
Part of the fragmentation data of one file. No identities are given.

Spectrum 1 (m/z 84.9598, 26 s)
strong (>30%): 84.9598 71.9520 56.9651
weak (<5%): 67.0544

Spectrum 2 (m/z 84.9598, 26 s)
strong (>30%): 84.9598

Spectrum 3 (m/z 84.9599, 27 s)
strong (>30%): 84.9598 71.9520 56.9651
weak (<5%): 67.0544

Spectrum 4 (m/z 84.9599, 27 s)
strong (>30%): 84.9598 71.9520 56.9651

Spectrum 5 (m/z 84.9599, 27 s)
strong (>30%): 84.9598 71.9520 56.9651
weak (<5%): 67.0544

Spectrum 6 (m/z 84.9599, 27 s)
strong (>30%): 84.9598 71.9520 56.9651
weak (<5%): 67.0545

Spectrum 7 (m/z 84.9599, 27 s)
strong (>30%): 84.9598 71.9520 56.9651
weak (<5%): 67.0544

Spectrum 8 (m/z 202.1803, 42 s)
strong (>30%): 202.1804 102.0914
medium (5-30%): 62.0603

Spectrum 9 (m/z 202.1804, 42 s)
strong (>30%): 202.1804 102.0914
medium (5-30%): 62.0602

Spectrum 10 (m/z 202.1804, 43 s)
strong (>30%): 202.1804
medium (5-30%): 102.0914 62.0603

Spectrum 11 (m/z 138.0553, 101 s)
strong (>30%): 138.0552 94.0652
medium (5-30%): 120.0445

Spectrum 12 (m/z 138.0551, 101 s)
strong (>30%): 138.0551 94.0652
medium (5-30%): 120.0445
weak (<5%): 53.0389

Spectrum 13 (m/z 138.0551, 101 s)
strong (>30%): 138.0552 94.0652
medium (5-30%): 120.0446

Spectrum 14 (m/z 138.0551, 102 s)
strong (>30%): 138.0551 94.0652
medium (5-30%): 120.0445
weak (<5%): 53.0389

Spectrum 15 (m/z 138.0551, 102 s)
strong (>30%): 138.0551 94.0652
medium (5-30%): 120.0445

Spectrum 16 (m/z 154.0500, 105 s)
strong (>30%): 136.0395
weak (<5%): 108.0445

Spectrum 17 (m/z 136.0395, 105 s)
strong (>30%): 136.0395 108.0444 80.0495
medium (5-30%): 123.0315
weak (<5%): 95.0366

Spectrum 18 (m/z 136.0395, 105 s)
strong (>30%): 136.0395 108.0445 80.0495

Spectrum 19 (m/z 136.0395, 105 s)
strong (>30%): 136.0398 108.0445 80.0495

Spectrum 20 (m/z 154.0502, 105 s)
strong (>30%): 136.0396

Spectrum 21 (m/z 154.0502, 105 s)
strong (>30%): 136.0396
weak (<5%): 135.9458

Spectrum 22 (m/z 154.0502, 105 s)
strong (>30%): 136.0397

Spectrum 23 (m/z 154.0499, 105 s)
strong (>30%): 136.0394

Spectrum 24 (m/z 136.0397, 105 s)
strong (>30%): 136.0397

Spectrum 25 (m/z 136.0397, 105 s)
strong (>30%): 136.0396 108.0445 80.0496
medium (5-30%): 123.0316
weak (<5%): 95.0367

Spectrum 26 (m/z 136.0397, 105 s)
strong (>30%): 136.0396 108.0446 80.0496

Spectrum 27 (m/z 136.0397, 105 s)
strong (>30%): 136.0396 108.0446 80.0496

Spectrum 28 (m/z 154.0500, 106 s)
strong (>30%): 136.0395
weak (<5%): 108.0445

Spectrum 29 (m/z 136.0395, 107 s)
strong (>30%): 136.0394 108.0444 80.0495
medium (5-30%): 123.0314
weak (<5%): 95.0366

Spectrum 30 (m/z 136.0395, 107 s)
strong (>30%): 136.0394 108.0444 80.0495
